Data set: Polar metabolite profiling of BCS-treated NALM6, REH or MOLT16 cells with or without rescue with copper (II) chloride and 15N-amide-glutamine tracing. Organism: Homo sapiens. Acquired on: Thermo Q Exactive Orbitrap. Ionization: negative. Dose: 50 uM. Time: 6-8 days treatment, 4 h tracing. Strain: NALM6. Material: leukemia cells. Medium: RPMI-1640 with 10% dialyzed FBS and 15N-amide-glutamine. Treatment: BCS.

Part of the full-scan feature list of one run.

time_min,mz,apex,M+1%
8.18,163.017,6.0e5,-
8.18,218.031,4.4e5,-
8.18,808.120,2.1e5,-
8.18,163.016,2.0e5,-
8.18,401.066,1.6e5,-
8.21,229.987,1.8e6,-
8.21,367.069,1.7e6,13
8.21,353.090,1.5e6,13
8.21,364.042,1.3e6,-
8.21,350.976,1.3e6,-
8.21,276.988,1.3e6,-
8.21,426.938,1.2e6,12
8.21,365.054,1.0e6,20
8.21,290.057,9.9e5,-
8.21,380.052,9.7e5,-
8.21,122.993,8.5e5,-
8.21,110.993,7.6e5,-
8.21,260.994,6.8e5,-
8.21,353.009,6.7e5,14
8.21,229.977,6.6e5,-
8.21,229.959,6.6e5,-
8.21,446.991,6.3e5,18
8.21,372.073,6.2e5,-
8.21,247.064,6.1e5,-
8.21,213.983,5.5e5,-
8.21,189.022,5.3e5,-
8.21,276.041,5.1e5,-
8.21,402.992,4.9e5,-
8.21,293.069,4.3e5,-
8.21,273.977,4.2e5,-
8.21,283.265,4.1e5,32
8.21,231.032,4.0e5,-
8.21,275.022,3.9e5,-
8.21,266.999,3.9e5,-
8.21,233.048,3.7e5,-
8.21,95.980,3.3e5,-
8.21,85.010,3.2e5,-
8.21,83.763,3.2e5,-
8.21,392.095,3.1e5,-
8.21,352.094,3.1e5,-
8.21,145.032,2.9e5,-
8.21,333.028,2.9e5,-
8.21,397.008,2.7e5,-
8.21,185.988,2.7e5,-
8.21,356.056,2.7e5,-
8.21,416.948,2.6e5,-
8.21,238.979,2.5e5,-
8.21,395.171,2.5e5,-
8.21,351.038,2.4e5,-
8.21,352.058,2.4e5,-
8.21,395.000,2.3e5,-
8.21,332.044,2.0e5,-
8.21,182.076,1.9e5,-
8.21,558.998,1.9e5,-
8.21,563.949,1.7e5,-
8.21,328.014,1.5e5,-
8.21,277.944,1.5e5,-
8.21,391.069,1.4e5,-
8.21,288.976,1.4e5,-
8.23,163.019,9.5e5,-
8.23,109.042,6.4e5,-
8.23,393.079,5.1e5,-
8.23,219.052,4.3e5,-
8.23,157.063,4.2e5,-
8.23,258.023,3.4e5,-
8.23,339.064,3.0e5,-
8.23,121.042,2.7e5,-
8.23,411.090,2.0e5,-
8.23,387.066,1.9e5,-
8.23,256.237,1.4e5,-
8.23,355.106,1.3e5,-
8.23,124.024,1.3e5,-
8.23,403.111,1.1e5,-
8.25,86.025,6.5e5,-
8.25,163.081,5.6e5,-
8.25,375.086,4.7e5,21
8.25,91.022,3.7e5,-
8.25,153.032,3.6e5,-
8.25,155.001,3.3e5,-
8.25,176.058,2.9e5,-
8.25,128.999,2.0e5,-
8.25,156.031,1.8e5,-
8.25,258.062,1.6e5,-
8.25,212.057,1.4e5,-
8.25,114.021,1.3e5,-
8.28,339.074,2.0e6,16
8.28,195.052,1.9e6,7
8.28,163.032,1.1e6,-
8.28,167.046,7.9e5,-
8.28,345.075,6.8e5,-
8.28,163.035,6.1e5,-
8.28,349.014,4.2e5,-
8.28,174.014,4.2e5,-
8.28,76.970,4.2e5,-
8.28,249.043,3.9e5,-
8.28,202.037,3.0e5,-
8.28,262.018,2.8e5,-
8.28,101.005,2.5e5,-
8.28,383.065,2.4e5,-
8.28,275.003,2.2e5,-
8.28,344.079,2.1e5,-
8.28,485.031,1.9e5,-
8.28,535.054,1.8e5,-
8.28,273.062,1.7e5,-
8.28,82.030,1.6e5,-
8.28,449.007,1.5e5,-
8.28,405.086,1.5e5,-
8.28,184.962,1.5e5,-
8.28,166.034,1.5e5,-
8.28,431.077,1.3e5,-
8.30,349.039,1.6e6,-
8.30,309.054,1.4e6,12
8.30,135.026,1.2e6,-
8.30,338.078,4.8e5,-
8.30,322.994,4.4e5,-
8.30,307.067,4.1e5,-
8.30,371.029,3.8e5,-
8.30,323.008,3.7e5,-
8.30,325.095,2.9e5,-
8.30,305.024,2.9e5,-
8.30,135.023,2.8e5,-
8.30,357.068,2.6e5,-
8.30,318.987,2.3e5,-
8.30,365.013,2.0e5,-
8.30,372.079,1.9e5,-
8.30,353.019,1.9e5,-
8.30,237.125,1.8e5,-
8.30,395.045,1.7e5,-
8.30,331.079,1.7e5,-
8.30,369.084,1.7e5,-
8.30,403.029,1.6e5,-
8.30,227.203,1.6e5,-
8.30,239.004,1.4e5,-
8.30,198.987,1.4e5,-
8.30,330.052,1.4e5,-
8.30,367.100,1.2e5,-
8.30,102.028,1.2e5,-
8.33,103.001,4.1e5,-
8.33,106.997,3.7e5,-
8.33,219.176,3.1e5,-
8.33,157.013,2.9e5,-
8.33,331.088,1.1e5,-
8.35,329.073,1.2e6,-
8.35,341.019,2.0e6,20
8.35,299.062,1.9e6,-
8.35,321.045,9.6e5,-
8.35,291.084,7.9e5,18
8.35,418.996,5.8e5,-
8.35,354.068,5.4e5,-
8.35,331.556,3.9e5,-
8.35,234.063,3.5e5,-
8.35,373.062,3.4e5,-
8.35,343.034,3.1e5,-
8.35,449.075,3.0e5,-
8.35,155.001,2.9e5,-
8.35,246.047,2.6e5,-
8.35,353.037,2.3e5,-
8.35,533.007,1.7e5,-
8.35,116.037,1.5e5,-
8.35,512.042,1.5e5,-
8.35,274.056,1.4e5,-
8.35,289.030,1.4e5,-
8.35,269.015,1.3e5,-
8.35,481.023,1.1e5,-
8.35,316.037,1.1e5,-
8.37,313.024,1.0e6,6
8.37,487.040,4.0e5,18
8.38,160.993,1.1e6,-
8.38,192.989,3.4e5,-
8.38,459.045,3.3e5,-
8.38,351.055,3.2e5,-
8.38,515.036,2.9e5,-
8.38,391.001,2.7e5,-
8.38,394.009,1.7e5,-
8.38,330.076,1.6e5,-
8.38,301.068,1.2e5,-
8.38,365.073,1.1e5,-
8.39,293.050,4.0e5,-
8.39,329.063,1.7e5,-
8.40,117.021,2.0e6,-
8.40,664.119,7.3e5,39
8.40,279.037,4.4e5,-
8.40,279.069,3.8e5,-
8.40,112.990,3.7e5,-
8.40,128.001,3.6e5,-
8.40,326.073,2.6e5,-
8.40,366.971,2.1e5,-
8.40,342.980,1.9e5,-
8.40,185.113,1.9e5,-
8.40,325.059,1.9e5,-
8.40,278.932,1.9e5,-
8.40,73.029,1.8e5,-
8.40,306.907,1.7e5,-
8.40,126.021,1.6e5,-
8.40,562.064,1.5e5,-
8.40,279.074,1.4e5,-
8.40,330.061,1.4e5,-
8.40,307.072,1.2e5,-
8.42,262.062,8.2e5,-
8.42,171.031,7.7e5,-
8.42,100.041,7.6e5,-
8.42,247.026,7.2e5,-
8.42,295.013,2.3e5,-
8.42,74.025,1.9e5,-
8.42,233.048,1.2e5,-
8.45,357.058,4.6e5,9
8.45,341.975,3.9e5,-
8.45,380.986,3.5e5,-
8.45,220.984,2.5e5,-
8.45,343.052,2.3e5,-
8.45,310.999,2.3e5,-
8.45,110.026,1.9e5,-
8.45,352.070,1.8e5,-
8.45,354.058,1.5e5,-
8.45,322.078,1.4e5,-
8.47,348.057,5.9e5,-
8.47,589.076,1.3e5,-
8.47,174.042,1.2e6,-
8.47,158.995,5.2e5,-
8.47,189.042,3.9e5,-
8.47,259.057,2.6e5,-
8.47,335.064,2.5e5,-
8.47,255.063,2.0e5,-
8.47,290.069,1.9e5,-
8.47,229.036,1.4e5,-
8.47,330.021,1.3e5,-
8.47,251.042,1.2e5,-
8.49,286.057,4.9e5,19
8.49,263.041,4.8e5,22
8.50,350.054,5.1e5,-
8.50,378.049,4.0e5,-
8.50,302.052,3.9e5,-
8.50,305.016,3.7e5,34
8.50,319.031,3.6e5,-
8.50,159.031,2.7e5,-
8.50,331.029,2.6e5,-
8.50,367.015,2.3e5,-
8.50,317.070,2.0e5,-
8.50,247.995,2.0e5,-
8.50,347.063,1.8e5,-
8.50,349.058,1.7e5,-
8.50,285.049,1.6e5,-
8.50,304.037,1.4e5,-
8.50,322.981,1.4e5,-
8.50,363.074,1.3e5,-
8.50,257.031,1.3e5,-
8.50,250.058,1.2e5,-
8.52,353.054,9.5e5,-
8.52,259.978,2.8e5,-
8.52,319.078,1.4e5,-
8.52,427.941,1.3e5,-
8.52,497.025,1.3e5,-
8.52,381.049,9.7e5,16
8.52,364.991,9.2e5,-
8.52,258.985,6.2e5,-
8.52,218.031,5.9e5,-
8.52,397.964,5.5e5,-
8.52,311.062,5.4e5,-
8.52,276.988,4.7e5,-
8.52,292.068,3.2e5,-
8.52,347.043,3.1e5,-
8.52,230.068,2.9e5,-
8.52,394.992,2.4e5,-
8.52,232.047,1.9e5,-
8.52,375.038,1.8e5,-
8.52,275.980,1.8e5,-
8.52,277.944,1.8e5,-
8.52,245.078,1.5e5,-
8.52,495.081,1.5e5,-
8.52,331.068,1.3e5,-
8.52,390.068,1.2e5,-
8.52,393.049,1.2e5,-
8.52,258.062,1.1e5,-
8.54,288.041,1.1e6,-
8.54,334.059,9.4e5,-
8.54,351.038,9.1e5,-
8.54,323.043,8.2e5,7
8.54,403.061,3.5e5,16
8.55,206.032,1.3e6,-
8.55,226.013,1.2e6,-
8.55,362.054,9.0e5,23
8.55,316.068,8.9e5,-
8.55,319.048,7.6e5,6
8.55,229.987,4.5e5,-
8.55,228.010,3.4e5,-
8.55,361.058,3.4e5,-
8.55,361.023,3.3e5,-
8.55,380.053,3.0e5,-
8.55,435.059,2.9e5,-
8.55,318.064,2.8e5,-
8.55,407.064,2.7e5,-
8.55,244.023,2.7e5,-
8.55,322.047,2.6e5,-
8.55,364.070,2.4e5,-
8.55,124.990,2.3e5,-
8.55,318.052,2.2e5,-
8.55,405.068,2.0e5,16
8.55,408.079,1.6e5,-
8.55,504.082,1.6e5,-
8.55,427.053,1.6e5,-
8.55,395.009,1.5e5,-
8.55,508.076,1.4e5,-
8.55,373.079,1.4e5,-
8.55,466.084,1.3e5,-
8.57,316.036,1.0e6,-
8.57,358.040,7.2e5,13
8.57,375.999,5.7e5,33
8.57,350.042,4.0e5,-
8.57,389.053,2.9e5,-
8.57,235.047,9.1e5,4
8.57,344.043,6.5e5,10
8.57,320.063,6.0e5,30
8.57,315.017,4.0e5,-
8.57,352.053,3.8e5,-
8.57,349.022,2.2e5,-
8.57,332.032,2.1e5,-
8.57,229.959,2.0e5,-
8.57,309.083,2.0e5,-
8.57,352.042,1.7e5,-
8.59,298.026,8.1e5,-
8.60,202.974,1.0e6,-
8.60,249.026,8.3e5,-
8.60,229.977,7.8e5,-
8.60,222.992,5.2e5,-
8.60,333.028,5.1e5,-
8.60,301.038,4.3e5,-
8.60,244.047,3.9e5,-
8.60,333.063,3.5e5,-
8.60,445.043,3.4e5,-
8.60,491.049,3.3e5,-
8.60,408.060,3.2e5,-
8.60,335.061,2.8e5,-
8.60,397.043,2.5e5,-
8.60,343.046,2.1e5,-
8.60,405.048,2.1e5,-
8.60,587.997,2.0e5,-
8.60,297.007,1.9e5,-
8.60,328.992,1.7e5,-
8.60,289.021,1.5e5,-
8.61,362.042,2.1e6,-
8.61,379.033,1.9e6,8
8.61,378.037,4.6e5,-
8.62,160.026,1.5e6,-
8.62,390.049,1.3e6,19
8.62,313.018,8.5e5,-
8.62,200.021,7.2e5,-
8.62,138.987,6.2e5,-
8.62,216.994,6.0e5,-
8.62,86.001,5.9e5,-
8.62,406.044,5.4e5,27
8.62,275.014,4.8e5,-
8.62,293.052,4.5e5,-
8.62,540.987,4.1e5,-
8.62,350.976,3.9e5,-
8.62,214.013,3.3e5,-
8.62,459.060,2.8e5,-
8.62,404.045,2.8e5,-
8.62,377.073,2.6e5,-
8.62,324.066,2.5e5,9
8.62,352.089,2.4e5,-
8.62,312.010,2.2e5,-
8.62,467.087,2.2e5,-
8.62,423.006,2.1e5,-
8.62,339.074,1.8e5,-
8.64,409.044,8.8e5,17
8.64,247.047,7.4e5,-
8.64,228.010,5.4e5,-
8.64,586.993,3.8e5,-
8.64,88.012,3.1e5,-
8.64,358.016,2.8e5,-
8.64,359.024,2.7e5,-
8.64,273.074,2.3e5,-
8.64,309.096,1.7e5,-
8.64,342.094,1.7e5,-
8.64,461.075,1.6e5,-
8.64,420.041,1.5e5,-
8.64,236.078,1.5e5,-
8.67,214.997,1.6e6,-
8.67,85.030,1.6e6,-
8.67,338.045,1.5e6,34
8.67,215.033,1.1e6,-
8.67,308.099,8.0e5,-
8.67,144.999,4.9e5,-
8.67,405.029,4.3e5,10
8.67,228.001,4.1e5,-
8.67,217.031,3.3e5,-
8.67,297.023,2.8e5,-
8.67,219.052,2.3e5,-
8.67,367.051,2.2e5,-
8.67,246.058,2.1e5,-
8.67,291.053,1.9e5,-
8.67,264.073,1.8e5,-
8.67,360.027,1.8e5,-
8.67,423.059,1.7e5,-
8.67,419.064,1.7e5,-
8.67,423.041,1.7e5,-
8.67,374.998,1.6e5,-
8.67,389.073,1.5e5,-
8.69,228.994,2.0e6,9
8.69,208.987,1.6e6,-
